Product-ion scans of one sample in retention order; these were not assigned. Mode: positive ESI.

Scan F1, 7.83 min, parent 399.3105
124.1228	8
155.1385	10
189.1029	10
219.1719	8
287.3105	9
299.1639	10
348.2488	9
353.2699	8
363.3098	8
399.3070	100

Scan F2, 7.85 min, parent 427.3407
191.9904	8
226.9530	14
234.0580	9
243.1176	8
311.1269	8
325.1416	9
345.2467	8
351.2473	21
409.3333	9
427.3371	100

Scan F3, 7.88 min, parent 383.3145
100.0771	5
145.1023	6
179.0621	13
207.1024	5
238.0729	6
291.1384	5
347.6655	6
367.2357	6
381.2952	7
383.3106	100

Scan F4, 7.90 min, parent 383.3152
144.1067	5
171.1182	4
179.0681	7
185.0953	5
227.1367	5
258.1582	4
310.1936	4
367.2339	7
381.3087	5
383.3132	100

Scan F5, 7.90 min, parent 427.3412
131.9730	10
159.1176	8
165.0928	8
208.9886	8
226.9645	10
284.8528	7
345.1947	7
351.2486	8
425.2268	12
427.3394	100

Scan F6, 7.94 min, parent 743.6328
145.0662	7
249.1152	7
262.1744	7
277.0726	8
373.2072	9
374.3017	100
375.3034	20
391.6608	9
544.8198	7
740.4050	7

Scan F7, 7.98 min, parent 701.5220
148.1174	4
226.9497	4
239.1248	3
355.2761	3
387.1140	4
401.3011	3
430.9219	7
587.7536	3
669.5006	3
701.5173	100

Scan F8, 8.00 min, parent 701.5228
337.3705	1
374.3062	1
376.3167	1
430.9129	1
645.9033	1
674.3184	1
692.6288	1
699.4079	1
699.8120	1
701.5169	100

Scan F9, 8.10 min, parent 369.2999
159.1280	1
197.1181	1
199.1128	1
253.0932	1
290.8607	1
303.0809	1
306.0786	1
359.7831	1
367.2247	20
369.2978	100

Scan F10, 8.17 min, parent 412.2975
207.1085	1
234.1758	2
238.0365	1
245.1158	2
267.1844	1
376.3178	100
377.3206	28
378.3242	4
397.2791	1
412.2946	40

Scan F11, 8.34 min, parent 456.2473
215.1442	6
227.1548	6
345.6869	6
376.3173	100
377.3159	15
421.0376	6
421.3380	11
439.3561	12
440.3572	6
456.2524	8

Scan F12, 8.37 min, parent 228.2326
97.1010	11
111.0822	9
123.1180	10
158.9595	10
167.0396	11
175.8447	12
181.0692	9
195.0720	9
212.1483	11
228.2317	100

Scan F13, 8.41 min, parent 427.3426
119.0861	10
209.1330	10
226.9481	27
233.1184	10
237.0795	10
347.1804	10
392.1902	10
421.8392	11
425.2912	11
427.3389	100

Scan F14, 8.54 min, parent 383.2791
138.0619	62
153.1614	72
158.1099	63
161.1273	58
193.8866	74
304.2676	100
322.2621	63
337.3519	78
344.8618	68
351.2261	68

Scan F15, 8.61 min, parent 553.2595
121.1013	5
199.0872	5
299.1966	15
300.1962	5
377.2810	5
411.2689	6
485.1747	5
537.0117	5
551.4004	8
553.2542	100

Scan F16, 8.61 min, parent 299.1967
113.0566	8
149.1291	9
163.1500	11
167.1400	8
220.2191	11
228.2300	7
239.0969	9
268.1709	8
297.2460	10
299.1939	100

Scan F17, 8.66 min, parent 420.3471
248.1991	16
249.2056	24
250.2132	13
264.1927	22
278.2086	13
329.2065	15
335.1228	10
357.1916	9
402.3366	12
420.3434	100

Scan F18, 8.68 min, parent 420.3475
220.1667	8
248.1968	10
249.2054	24
278.2073	15
289.2042	7
290.2096	37
291.2121	12
318.2405	6
402.3314	10
420.3440	100

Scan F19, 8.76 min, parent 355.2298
109.1067	5
288.9210	9
296.2784	6
313.2843	6
315.7003	5
331.2997	7
332.2972	5
353.1611	6
353.2736	10
355.2265	100

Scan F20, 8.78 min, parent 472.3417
251.0387	89
269.1886	87
306.0779	96
339.2888	87
340.1619	89
360.8870	84
419.0794	100
468.8477	80
470.2623	82

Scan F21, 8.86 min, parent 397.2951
133.0612	10
137.0768	8
143.0715	9
165.1592	8
173.1235	11
183.0456	9
260.1225	9
262.9260	10
287.0840	9
397.2918	100

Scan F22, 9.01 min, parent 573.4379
117.0742	73
151.1039	78
262.1710	82
301.2045	82
303.2286	84
328.2315	100
411.3445	84
443.7394	78
458.3098	80
486.3227	75

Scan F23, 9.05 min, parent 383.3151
209.1614	5
274.2675	5
303.8224	5
341.2090	5
363.1086	5
381.2376	7
381.2625	8
381.3017	7
381.4166	5
383.3111	100

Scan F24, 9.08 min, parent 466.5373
213.1645	4
283.2733	4
285.2430	4
297.7578	4
331.1811	4
399.2215	5
403.2402	5
425.2921	4
464.3857	8
466.5327	100

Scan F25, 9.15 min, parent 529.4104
139.1114	9
158.9650	8
187.1068	8
195.1008	8
331.0711	9
348.2885	9
417.3444	8
482.2054	11
498.3065	9
529.4026	100

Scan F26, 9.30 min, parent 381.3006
97.0931	5
109.0989	7
243.9376	6
244.1114	4
257.1777	4
271.1152	4
302.2179	4
379.2780	4
379.7937	4
381.2966	100

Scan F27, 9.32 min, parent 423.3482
163.1472	5
177.1084	5
195.1274	5
216.9173	5
288.9316	5
314.2059	7
370.7867	7
382.0855	6
398.4772	6
423.3430	100

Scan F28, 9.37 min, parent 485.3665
177.0100	1
231.0582	1
236.0618	1
293.2776	1
341.2261	1
454.2742	1
483.2571	2
483.2968	1
483.3778	2
485.3612	100

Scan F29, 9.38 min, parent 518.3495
133.9855	41
135.0219	40
148.0343	41
221.0654	100
222.0652	41
270.3171	54
276.0819	94
372.6776	42
422.8512	51
516.3464	41

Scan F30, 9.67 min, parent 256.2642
113.1282	4
136.1205	4
141.0099	5
172.9609	4
183.9998	4
190.8223	4
206.1522	4
211.1228	4
238.2501	4
256.2617	100

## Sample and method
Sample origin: Cyanobacteria
Instrument: maXis
Preparation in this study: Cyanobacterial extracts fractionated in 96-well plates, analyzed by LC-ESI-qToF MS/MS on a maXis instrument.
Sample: method: LC-ESI-qToF MS/MS, maXis
Study: Cyanobacteria
